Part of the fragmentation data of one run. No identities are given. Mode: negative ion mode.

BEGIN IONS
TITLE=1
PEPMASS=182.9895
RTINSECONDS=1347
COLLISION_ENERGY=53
68.996 100
112.987 22
END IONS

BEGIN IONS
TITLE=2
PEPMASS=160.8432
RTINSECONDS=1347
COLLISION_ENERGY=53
51.709 2
60.236 2
65.297 2
81.254 2
91.990 6
118.421 3
160.843 100
END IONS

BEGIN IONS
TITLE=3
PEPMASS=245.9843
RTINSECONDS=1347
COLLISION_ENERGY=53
61.988 100
91.990 2
101.735 2
116.540 2
125.422 2
144.279 2
146.639 2
180.254 2
END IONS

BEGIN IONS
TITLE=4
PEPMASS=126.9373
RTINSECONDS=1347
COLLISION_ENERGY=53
72.184 16
82.947 100
85.251 15
91.992 33
END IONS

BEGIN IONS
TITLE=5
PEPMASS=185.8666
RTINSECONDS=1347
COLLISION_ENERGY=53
57.976 23
61.988 100
72.979 9
126.908 10
135.157 11
139.874 58
157.885 30
END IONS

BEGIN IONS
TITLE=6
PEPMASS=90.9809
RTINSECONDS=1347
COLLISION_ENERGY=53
51.842 85
52.472 92
58.807 95
69.359 100
74.765 98
78.864 93
END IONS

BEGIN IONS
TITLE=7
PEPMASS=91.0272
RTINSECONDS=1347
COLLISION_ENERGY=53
54.399 83
60.887 90
73.303 100
END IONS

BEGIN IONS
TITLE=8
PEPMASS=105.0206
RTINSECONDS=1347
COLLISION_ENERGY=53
59.014 100
63.015 9
78.000 9
105.021 11
END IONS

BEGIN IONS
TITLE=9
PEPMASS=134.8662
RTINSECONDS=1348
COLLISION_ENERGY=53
65.015 43
66.010 15
89.025 17
92.026 100
120.079 9
134.867 61
END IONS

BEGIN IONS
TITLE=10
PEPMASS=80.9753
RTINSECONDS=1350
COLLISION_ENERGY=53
57.473 100
END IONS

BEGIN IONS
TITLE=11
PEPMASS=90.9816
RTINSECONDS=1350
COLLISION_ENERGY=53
62.289 82
72.161 100
74.590 89
89.125 85
89.131 95
END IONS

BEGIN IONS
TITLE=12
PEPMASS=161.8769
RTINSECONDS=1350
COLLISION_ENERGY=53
79.026 25
82.939 24
143.867 100
161.878 58
END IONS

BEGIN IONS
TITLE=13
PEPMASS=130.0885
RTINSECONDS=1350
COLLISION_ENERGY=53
61.988 100
66.756 3
67.272 3
87.135 3
91.993 5
130.089 4
END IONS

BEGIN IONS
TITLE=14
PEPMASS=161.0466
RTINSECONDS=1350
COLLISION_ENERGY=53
108.148 92
133.027 100
END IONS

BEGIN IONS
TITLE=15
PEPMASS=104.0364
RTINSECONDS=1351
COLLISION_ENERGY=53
56.030 60
72.010 100
74.025 82
91.994 96
104.037 74
END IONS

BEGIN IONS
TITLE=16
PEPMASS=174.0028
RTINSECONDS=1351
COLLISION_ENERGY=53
61.988 100
68.079 7
91.992 14
158.928 10
END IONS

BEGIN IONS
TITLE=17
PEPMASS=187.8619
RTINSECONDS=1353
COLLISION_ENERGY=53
61.988 100
141.870 61
159.880 42
187.862 6
END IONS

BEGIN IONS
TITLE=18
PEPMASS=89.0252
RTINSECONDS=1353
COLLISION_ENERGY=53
71.014 2
81.927 2
87.009 3
89.025 100
END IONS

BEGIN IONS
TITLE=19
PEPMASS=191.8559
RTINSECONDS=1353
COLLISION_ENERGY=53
59.940 5
61.988 100
145.863 53
163.874 29
END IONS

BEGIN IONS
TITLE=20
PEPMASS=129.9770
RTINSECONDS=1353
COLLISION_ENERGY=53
61.988 100
63.823 3
66.811 3
80.559 3
88.041 5
END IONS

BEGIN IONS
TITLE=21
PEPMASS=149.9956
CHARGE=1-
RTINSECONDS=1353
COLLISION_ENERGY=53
71.049 78
91.990 100
106.006 77
END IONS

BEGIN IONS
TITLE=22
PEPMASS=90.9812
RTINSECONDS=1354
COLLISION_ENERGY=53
57.816 99
68.722 99
69.225 91
76.074 100
END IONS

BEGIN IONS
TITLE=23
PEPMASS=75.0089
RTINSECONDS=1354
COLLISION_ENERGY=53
52.473 10
52.728 12
59.241 9
60.081 11
65.186 10
73.403 12
75.009 100
END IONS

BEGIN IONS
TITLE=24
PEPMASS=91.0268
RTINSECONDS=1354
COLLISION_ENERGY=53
50.833 100
61.835 86
76.575 86
80.463 91
END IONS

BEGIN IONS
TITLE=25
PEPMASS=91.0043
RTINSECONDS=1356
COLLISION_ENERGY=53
50.061 94
52.024 96
56.968 100
END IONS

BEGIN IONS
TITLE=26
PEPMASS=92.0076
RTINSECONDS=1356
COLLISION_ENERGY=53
58.397 100
78.232 95
89.987 91
END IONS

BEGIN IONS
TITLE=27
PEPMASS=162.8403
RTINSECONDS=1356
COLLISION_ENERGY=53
60.965 3
61.988 10
147.183 3
162.840 100
END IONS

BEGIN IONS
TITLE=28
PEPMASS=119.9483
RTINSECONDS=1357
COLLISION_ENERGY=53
51.652 4
61.988 100
62.548 4
79.634 5
91.992 5
END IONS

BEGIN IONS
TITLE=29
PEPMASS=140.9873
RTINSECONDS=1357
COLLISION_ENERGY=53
51.237 60
52.332 67
64.342 72
74.050 90
83.766 100
109.960 81
124.487 81
137.988 91
END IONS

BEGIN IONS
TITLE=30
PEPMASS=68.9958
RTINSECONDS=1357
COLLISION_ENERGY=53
50.702 81
55.105 100
66.279 75
66.432 79
END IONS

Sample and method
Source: Mus musculus
Instrument: Thermo Q Exactive Orbitrap
Material: duodenum intestinal content
Treatment: vehicle (saline)
Time: 4 h after injection
Sample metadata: chromatography: HILIC; Merck SeQuant ZIC-HILIC (150 x 2.1 mm, 5 µm); sample source: Intestinal content; treatment group: Vehicle
Study: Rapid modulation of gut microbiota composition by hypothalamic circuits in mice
